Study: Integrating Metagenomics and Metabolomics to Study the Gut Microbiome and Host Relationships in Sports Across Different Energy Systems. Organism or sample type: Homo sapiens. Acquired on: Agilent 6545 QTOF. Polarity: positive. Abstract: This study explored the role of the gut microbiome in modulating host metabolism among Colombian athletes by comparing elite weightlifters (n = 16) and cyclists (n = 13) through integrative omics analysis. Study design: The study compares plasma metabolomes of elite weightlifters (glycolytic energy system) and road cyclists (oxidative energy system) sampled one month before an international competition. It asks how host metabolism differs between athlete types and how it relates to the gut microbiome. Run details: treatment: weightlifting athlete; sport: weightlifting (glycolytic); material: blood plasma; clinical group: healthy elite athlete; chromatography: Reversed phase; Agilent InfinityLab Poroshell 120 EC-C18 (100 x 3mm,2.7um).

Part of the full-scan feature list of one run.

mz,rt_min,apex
147.860,18.00,2.0e3
814.546,18.00,1.9e3
166.877,18.00,1.7e3
139.987,18.00,1.7e3
108.943,18.00,1.7e3
597.508,18.00,1.6e3
815.551,18.00,1.6e3
57.942,18.00,1.5e3
601.521,18.00,1.4e3
801.542,18.01,3.2e3
599.505,18.01,2.4e3
922.464,18.01,2.1e3
168.873,18.01,1.4e3
118.967,18.03,4.2e3
502.330,18.03,2.8e3
526.329,18.03,2.2e3
101.948,18.03,2.2e3
909.511,18.03,2.0e3
595.494,18.03,1.9e3
721.584,18.03,1.7e3
898.461,18.03,1.4e3
841.491,18.03,1.4e3
800.655,18.03,1.4e3
593.443,18.05,8.4e3
896.452,18.05,2.0e3
580.503,18.05,1.3e3
92.948,18.05,1.3e3
64.927,18.05,1.3e3
337.167,18.06,2.7e3
868.512,18.06,1.9e3
902.487,18.06,1.7e3
227.201,18.06,1.3e3
135.044,18.08,4.4e3
93.956,18.08,3.7e3
865.492,18.08,3.1e3
115.964,18.08,2.8e3
62.929,18.08,2.3e3
76.933,18.08,1.7e3
83.938,18.08,1.7e3
498.402,18.08,1.4e3
224.128,18.10,5.2e3
96.938,18.10,3.3e3
68.982,18.10,2.7e3
859.500,18.10,2.4e3
102.092,18.10,2.3e3
899.494,18.10,2.1e3
215.889,18.10,1.9e3
279.093,18.10,1.9e3
765.528,18.10,1.7e3
661.529,18.11,2.4e3
732.610,18.11,1.9e3
824.545,18.11,1.6e3
925.493,18.11,1.5e3
850.546,18.13,2.3e3
874.469,18.13,1.8e3
406.330,18.13,1.6e3
782.056,18.13,1.5e3
866.500,18.15,2.7e3
879.485,18.15,1.7e3
571.429,18.16,4.2e3
74.938,18.16,3.2e3
107.049,18.16,3.1e3
119.087,18.16,1.6e3
630.479,18.16,1.5e3
175.148,18.16,1.3e3
76.943,18.18,2.2e3
327.217,18.18,1.7e3
126.968,18.18,1.5e3
121.072,18.18,1.3e3
850.468,18.18,1.2e3
840.486,18.20,2.2e3
149.059,18.20,1.5e3
867.520,18.20,1.4e3
92.904,18.20,1.3e3
299.259,18.20,1.2e3
137.964,18.21,2.2e3
83.930,18.21,2.2e3
107.086,18.21,1.8e3
147.117,18.21,1.7e3
141.114,18.21,1.7e3
91.930,18.21,1.6e3
410.763,18.21,1.6e3
575.468,18.21,1.4e3
132.102,18.21,1.2e3
619.492,18.23,8.2e3
281.248,18.23,4.6e3
80.940,18.23,3.5e3
284.296,18.23,2.3e3
617.474,18.23,1.5e3
871.509,18.23,1.3e3
118.098,18.23,1.2e3
71.940,18.25,8.5e3
75.936,18.25,2.2e3
703.622,18.25,1.3e3
98.951,18.26,2.3e3
184.885,18.26,1.9e3
99.935,18.26,1.5e3
110.914,18.26,1.5e3
133.930,18.28,1.6e3
319.196,18.28,1.4e3
